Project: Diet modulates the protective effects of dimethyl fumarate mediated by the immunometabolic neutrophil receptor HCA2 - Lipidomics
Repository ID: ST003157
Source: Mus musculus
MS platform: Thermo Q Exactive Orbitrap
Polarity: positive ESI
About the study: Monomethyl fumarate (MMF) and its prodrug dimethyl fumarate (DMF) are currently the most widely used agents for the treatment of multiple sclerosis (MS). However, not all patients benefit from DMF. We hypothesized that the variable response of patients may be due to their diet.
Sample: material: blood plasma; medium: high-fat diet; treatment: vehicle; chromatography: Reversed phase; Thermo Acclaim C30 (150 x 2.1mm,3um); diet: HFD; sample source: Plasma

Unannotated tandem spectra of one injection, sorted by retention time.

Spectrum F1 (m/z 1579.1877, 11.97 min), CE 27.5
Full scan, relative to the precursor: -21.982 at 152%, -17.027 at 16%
s 30-100%: 146.982 537.524 675.540 676.536 683.500 684.501 799.542 858.597 1126.874 1453.975. m 10-30%: 184.073 197.371 239.126.

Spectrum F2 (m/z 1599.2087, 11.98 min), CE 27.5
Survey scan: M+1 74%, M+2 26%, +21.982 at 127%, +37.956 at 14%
s 30-100%: 184.074. w 0-10%: 132.574 137.533 185.076 198.090 233.097 287.542 529.368 582.934 625.195 643.931 748.733 757.074 1291.066.

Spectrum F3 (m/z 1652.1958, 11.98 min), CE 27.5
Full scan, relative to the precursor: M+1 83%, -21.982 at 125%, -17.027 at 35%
s 30-100%: 146.982 184.074 675.536. m 10-30%: 185.077 189.708 209.637 328.702 331.543 741.686 840.594 858.597 884.593 1129.429.

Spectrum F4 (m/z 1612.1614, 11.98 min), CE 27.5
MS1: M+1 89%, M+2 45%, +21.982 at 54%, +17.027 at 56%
s 30-100%: 184.074. m 10-30%: 146.981 416.442. w 0-10%: 114.229 115.573 225.237 260.873 651.531 974.962 1183.756.

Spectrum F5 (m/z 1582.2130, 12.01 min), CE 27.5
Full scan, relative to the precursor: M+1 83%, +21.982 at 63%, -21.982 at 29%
s 30-100%: 184.074. m 10-30%: 651.540. w 0-10%: 119.834 125.000 146.982 149.094 151.332 387.815 404.109 411.318 709.524 710.525 768.611 787.131 835.599 1012.834.

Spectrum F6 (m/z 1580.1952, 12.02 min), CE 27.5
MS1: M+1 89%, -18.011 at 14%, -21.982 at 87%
s 30-100%: 146.982 184.073 563.542 651.532 709.518 768.587 775.529 834.603. m 10-30%: 179.249 198.090 214.530 219.316 220.624 221.621 226.318 240.933 298.123 397.592 585.536 592.656 676.536 799.526 1415.828. w 0-10%: 119.126 132.030.

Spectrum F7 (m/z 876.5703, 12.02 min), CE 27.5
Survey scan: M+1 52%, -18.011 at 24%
s 30-100%: 86.097 91.953 146.982 625.517 749.513. m 10-30%: 184.074 603.533 808.581. w 0-10%: 67.026 118.845 162.956 214.110 465.241.

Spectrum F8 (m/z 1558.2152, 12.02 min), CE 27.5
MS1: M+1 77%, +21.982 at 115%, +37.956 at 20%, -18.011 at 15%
s 30-100%: 184.074. w 0-10%: 130.337 146.982 147.178 173.687 185.077 191.613 210.090 227.525 333.421 425.955 451.573 479.078 627.810 1409.883.

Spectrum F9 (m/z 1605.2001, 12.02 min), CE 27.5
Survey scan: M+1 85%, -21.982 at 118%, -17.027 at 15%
s 30-100%: 146.981 184.074 563.545 675.535 676.538 709.517 710.521 769.597 799.527 858.611 859.595. m 10-30%: 142.863 198.088 301.560 332.400 419.508 464.695 586.526 800.528 894.586 931.370.

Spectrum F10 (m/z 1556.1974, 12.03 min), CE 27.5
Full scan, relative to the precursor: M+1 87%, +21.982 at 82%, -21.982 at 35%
s 30-100%: 184.074. m 10-30%: 146.982. w 0-10%: 139.668 163.484 190.153 240.203 254.267 425.920 508.595 709.515 872.456 1475.877.

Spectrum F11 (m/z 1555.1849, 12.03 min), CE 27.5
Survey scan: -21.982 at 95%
s 30-100%: 146.982 184.074 402.181 561.512 651.537 683.502 709.528 710.532 742.582. m 10-30%: 131.769 135.577 143.730 161.305 231.271 271.128.

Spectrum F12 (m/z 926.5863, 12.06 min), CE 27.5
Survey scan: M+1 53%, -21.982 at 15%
s 30-100%: 146.982 675.534. m 10-30%: 86.097 653.552 799.526 858.603. w 0-10%: 66.972 75.059 89.060 91.953 93.070 144.058 293.060 294.756 388.850 469.269 495.031 515.254.
